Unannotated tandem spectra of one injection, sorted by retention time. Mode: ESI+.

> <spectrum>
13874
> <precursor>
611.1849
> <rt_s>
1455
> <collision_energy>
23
65.062 -> 32.2
202.066 -> 45.7
244.246 -> 35.7
356.071 -> 100.0
357.070 -> 34.8
358.069 -> 45.8
417.713 -> 33.0

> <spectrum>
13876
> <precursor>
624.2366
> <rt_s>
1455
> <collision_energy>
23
139.935 -> 82.4
247.131 -> 86.5
482.770 -> 86.3
551.814 -> 90.3
613.929 -> 100.0

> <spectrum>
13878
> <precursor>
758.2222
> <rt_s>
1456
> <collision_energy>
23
80.948 -> 6.0
149.045 -> 7.7
151.877 -> 4.8
167.055 -> 11.6
174.141 -> 5.7
181.014 -> 4.7
221.085 -> 16.9
225.043 -> 12.1
239.095 -> 18.2
281.051 -> 25.6
295.103 -> 4.9
299.061 -> 100.0
319.065 -> 5.0
341.018 -> 12.7
342.069 -> 4.3
355.070 -> 46.3
359.028 -> 33.3
415.036 -> 44.0
429.089 -> 63.7
475.004 -> 8.0
503.107 -> 56.3
526.389 -> 4.9
545.272 -> 4.6
569.146 -> 5.2
605.525 -> 5.0
610.068 -> 5.0
758.222 -> 11.2

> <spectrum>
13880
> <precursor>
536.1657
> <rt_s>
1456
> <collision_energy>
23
91.119 -> 37.3
114.929 -> 34.4
167.055 -> 55.5
186.236 -> 42.2
214.824 -> 46.0
281.052 -> 58.4
283.299 -> 40.9
290.302 -> 36.5
299.061 -> 100.0
363.957 -> 39.8
415.036 -> 53.5
440.137 -> 46.7
461.790 -> 38.5
503.107 -> 72.3

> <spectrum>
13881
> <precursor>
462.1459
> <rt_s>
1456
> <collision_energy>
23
57.982 -> 84.0
59.048 -> 91.9
63.896 -> 83.4
165.179 -> 100.0
377.361 -> 99.6
384.021 -> 83.7
405.986 -> 87.4
426.494 -> 92.5
459.133 -> 85.6

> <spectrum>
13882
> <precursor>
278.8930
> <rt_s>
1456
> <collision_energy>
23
51.655 -> 89.1
52.297 -> 81.0
67.953 -> 78.0
117.835 -> 91.9
125.590 -> 92.4
132.297 -> 100.0
160.703 -> 86.4
228.540 -> 82.5

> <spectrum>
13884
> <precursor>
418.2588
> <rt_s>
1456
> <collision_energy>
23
72.917 -> 83.0
88.978 -> 92.8
95.962 -> 82.2
99.898 -> 76.7
102.940 -> 100.0
339.935 -> 92.6
352.222 -> 81.8

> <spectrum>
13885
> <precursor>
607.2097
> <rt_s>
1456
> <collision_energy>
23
114.092 -> 16.1
123.101 -> 17.8
162.861 -> 16.5
203.085 -> 100.0
250.232 -> 18.2
457.479 -> 19.8
600.530 -> 19.2

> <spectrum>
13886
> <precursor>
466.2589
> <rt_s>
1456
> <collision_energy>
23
55.867 -> 80.3
64.631 -> 88.7
68.510 -> 90.2
73.450 -> 87.6
78.439 -> 80.5
93.998 -> 85.3
94.146 -> 96.5
107.432 -> 83.3
117.824 -> 100.0
151.208 -> 79.4
165.529 -> 88.4
173.675 -> 86.5
193.504 -> 80.8
196.512 -> 84.4
244.616 -> 95.2
271.454 -> 84.0

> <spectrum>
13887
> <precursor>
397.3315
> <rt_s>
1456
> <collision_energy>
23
68.993 -> 38.0
84.033 -> 44.9
105.893 -> 42.4
211.822 -> 41.1
397.331 -> 100.0

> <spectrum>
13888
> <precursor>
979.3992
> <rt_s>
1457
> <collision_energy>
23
111.855 -> 71.1
122.061 -> 100.0
217.136 -> 83.3
327.027 -> 73.3
458.790 -> 71.0
494.269 -> 71.7

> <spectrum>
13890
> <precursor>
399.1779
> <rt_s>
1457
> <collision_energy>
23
56.247 -> 2.4
62.711 -> 2.1
80.206 -> 2.5
82.347 -> 2.3
83.173 -> 2.3
84.642 -> 2.7
84.690 -> 2.3
98.370 -> 2.3
100.426 -> 2.5
100.565 -> 2.6
204.689 -> 2.5
214.318 -> 2.4
245.161 -> 2.4
246.770 -> 2.7
262.400 -> 2.8
399.178 -> 100.0

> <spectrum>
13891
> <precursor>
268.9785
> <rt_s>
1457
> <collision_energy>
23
57.249 -> 100.0
118.330 -> 86.6
172.073 -> 97.3
259.875 -> 84.3

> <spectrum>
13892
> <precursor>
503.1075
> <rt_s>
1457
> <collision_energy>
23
121.068 -> 24.2
149.045 -> 25.0
167.056 -> 28.5
221.777 -> 25.0
269.809 -> 21.0
281.051 -> 27.9
299.062 -> 100.0
415.036 -> 87.3
478.556 -> 25.0

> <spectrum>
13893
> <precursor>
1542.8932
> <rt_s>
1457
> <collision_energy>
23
164.228 -> 76.3
228.579 -> 91.7
355.012 -> 72.5
373.258 -> 100.0
466.660 -> 87.6

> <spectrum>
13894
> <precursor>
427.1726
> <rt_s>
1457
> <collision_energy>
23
53.003 -> 20.3
67.018 -> 18.9
73.932 -> 18.0
148.141 -> 16.8
249.814 -> 16.5
293.891 -> 17.2
318.152 -> 21.2
427.173 -> 100.0

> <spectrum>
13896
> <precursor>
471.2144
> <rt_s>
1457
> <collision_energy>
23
104.103 -> 30.9
151.866 -> 26.6
163.854 -> 27.3
283.316 -> 31.1
352.925 -> 34.0
411.005 -> 27.9
471.215 -> 100.0

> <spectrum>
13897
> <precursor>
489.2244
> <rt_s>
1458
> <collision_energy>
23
146.951 -> 7.9
233.249 -> 7.4
249.914 -> 7.6
272.131 -> 8.8
379.015 -> 7.9
489.225 -> 100.0

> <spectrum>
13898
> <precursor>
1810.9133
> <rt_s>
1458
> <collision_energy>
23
167.407 -> 92.4
194.981 -> 96.4
198.926 -> 85.0
239.775 -> 84.9
306.324 -> 100.0
326.757 -> 85.6
408.966 -> 88.6
475.431 -> 87.9
647.596 -> 90.0
997.191 -> 94.2
1130.044 -> 100.0

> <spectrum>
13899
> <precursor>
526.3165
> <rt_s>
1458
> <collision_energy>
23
151.884 -> 100.0
225.796 -> 82.4
230.880 -> 98.6
393.714 -> 90.4
488.179 -> 83.5

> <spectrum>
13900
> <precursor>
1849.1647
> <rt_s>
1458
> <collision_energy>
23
152.185 -> 99.8
171.624 -> 100.0
218.636 -> 95.3

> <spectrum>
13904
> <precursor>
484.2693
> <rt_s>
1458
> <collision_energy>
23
67.005 -> 87.1
73.917 -> 85.6
233.784 -> 76.4
330.286 -> 82.8
384.731 -> 85.5
484.275 -> 100.0

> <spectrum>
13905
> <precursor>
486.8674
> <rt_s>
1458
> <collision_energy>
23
74.758 -> 90.5
88.187 -> 80.2
106.288 -> 100.0
111.645 -> 99.7
119.379 -> 84.8
172.777 -> 86.8
182.575 -> 89.6
299.585 -> 85.8

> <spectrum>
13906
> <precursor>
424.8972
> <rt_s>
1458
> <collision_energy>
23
50.011 -> 18.5
50.080 -> 23.7
69.905 -> 20.8
203.086 -> 100.0
275.949 -> 27.9
357.289 -> 22.3
369.897 -> 21.8
371.984 -> 22.3

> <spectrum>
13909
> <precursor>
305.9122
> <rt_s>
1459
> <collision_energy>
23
59.785 -> 75.3
61.462 -> 64.2
84.027 -> 74.0
91.625 -> 77.0
97.209 -> 84.3
99.841 -> 76.3
103.782 -> 68.2
117.330 -> 67.8
136.678 -> 100.0
191.331 -> 73.1
249.355 -> 64.4

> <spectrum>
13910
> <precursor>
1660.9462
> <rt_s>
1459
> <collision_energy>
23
169.476 -> 69.3
177.877 -> 63.0
198.843 -> 54.2
202.089 -> 100.0
204.748 -> 62.5
218.997 -> 59.5
268.227 -> 68.8
426.976 -> 60.6
588.081 -> 57.6
710.608 -> 57.2
962.642 -> 70.6
1195.599 -> 64.4
1279.217 -> 63.8
1448.140 -> 58.6

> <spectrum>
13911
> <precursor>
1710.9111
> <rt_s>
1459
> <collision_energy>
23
232.409 -> 70.8
277.175 -> 74.3
289.456 -> 71.2
412.262 -> 70.9
445.625 -> 88.7
490.282 -> 100.0
506.654 -> 76.8
545.296 -> 84.8
657.051 -> 84.2

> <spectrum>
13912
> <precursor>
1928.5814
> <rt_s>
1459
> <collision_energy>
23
173.356 -> 71.7
202.089 -> 100.0
203.646 -> 75.4
216.195 -> 62.5
317.060 -> 68.2
318.717 -> 65.9
374.271 -> 68.2
573.282 -> 70.3
1489.836 -> 66.8

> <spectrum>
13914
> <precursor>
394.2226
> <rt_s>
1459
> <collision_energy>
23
103.918 -> 82.2
345.001 -> 94.5
387.245 -> 100.0

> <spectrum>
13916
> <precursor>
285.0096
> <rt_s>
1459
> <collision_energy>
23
103.862 -> 91.5
143.138 -> 100.0
143.177 -> 81.0
156.170 -> 76.7
251.787 -> 89.8
263.194 -> 80.3

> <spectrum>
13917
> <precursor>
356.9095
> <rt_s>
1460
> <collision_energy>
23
213.054 -> 57.5
257.068 -> 59.4
287.007 -> 100.0

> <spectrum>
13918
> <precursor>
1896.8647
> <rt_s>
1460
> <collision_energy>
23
175.145 -> 69.2
193.394 -> 77.3
193.692 -> 72.2
194.750 -> 84.1
201.195 -> 76.4
220.652 -> 82.1
274.302 -> 100.0
281.062 -> 72.6
296.693 -> 88.1
850.888 -> 84.7
905.130 -> 83.0
1093.227 -> 88.5
1163.468 -> 83.5
1168.078 -> 90.1

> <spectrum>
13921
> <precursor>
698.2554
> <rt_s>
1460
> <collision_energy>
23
84.925 -> 35.2
88.978 -> 46.9
221.084 -> 45.2
239.095 -> 100.0
253.270 -> 33.0
286.732 -> 37.3
295.103 -> 73.1
325.040 -> 31.8
553.981 -> 39.4

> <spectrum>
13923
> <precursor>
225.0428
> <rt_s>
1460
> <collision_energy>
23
51.596 -> 32.6
51.870 -> 26.6
76.554 -> 30.3
77.126 -> 33.4
90.397 -> 27.8
225.043 -> 100.0

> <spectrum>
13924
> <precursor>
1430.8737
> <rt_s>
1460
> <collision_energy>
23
184.160 -> 63.8
188.000 -> 57.6
202.040 -> 59.3
202.066 -> 100.0
337.204 -> 53.8
355.680 -> 59.2
713.446 -> 65.8
1116.660 -> 56.3
1185.947 -> 62.3

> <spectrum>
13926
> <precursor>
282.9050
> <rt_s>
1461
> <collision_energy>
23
98.906 -> 100.0
254.109 -> 83.0

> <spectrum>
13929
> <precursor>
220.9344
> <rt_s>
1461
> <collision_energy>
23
63.203 -> 22.5
68.727 -> 21.6
76.063 -> 22.7
90.615 -> 23.2
90.977 -> 100.0
98.358 -> 22.8
146.588 -> 22.5
157.503 -> 26.2
158.626 -> 23.7

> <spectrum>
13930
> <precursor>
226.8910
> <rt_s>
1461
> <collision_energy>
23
60.025 -> 73.8
63.884 -> 80.9
76.058 -> 67.4
114.027 -> 100.0
130.920 -> 68.3
226.892 -> 91.0

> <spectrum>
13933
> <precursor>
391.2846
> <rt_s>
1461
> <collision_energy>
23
52.064 -> 56.4
75.102 -> 52.9
118.082 -> 48.3
129.882 -> 46.2
139.034 -> 51.5
176.217 -> 48.7
202.066 -> 100.0

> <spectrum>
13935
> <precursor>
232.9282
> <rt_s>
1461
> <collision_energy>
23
95.061 -> 56.2
144.885 -> 57.9
232.930 -> 100.0

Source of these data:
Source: Homo sapiens
Acquired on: Thermo Orbitrap Exploris 240
Treatment: mock infection
Strain: HFF-hTERT fibroblasts
Material: cultured fibroblast cells
Time: 24 hours post infection
Run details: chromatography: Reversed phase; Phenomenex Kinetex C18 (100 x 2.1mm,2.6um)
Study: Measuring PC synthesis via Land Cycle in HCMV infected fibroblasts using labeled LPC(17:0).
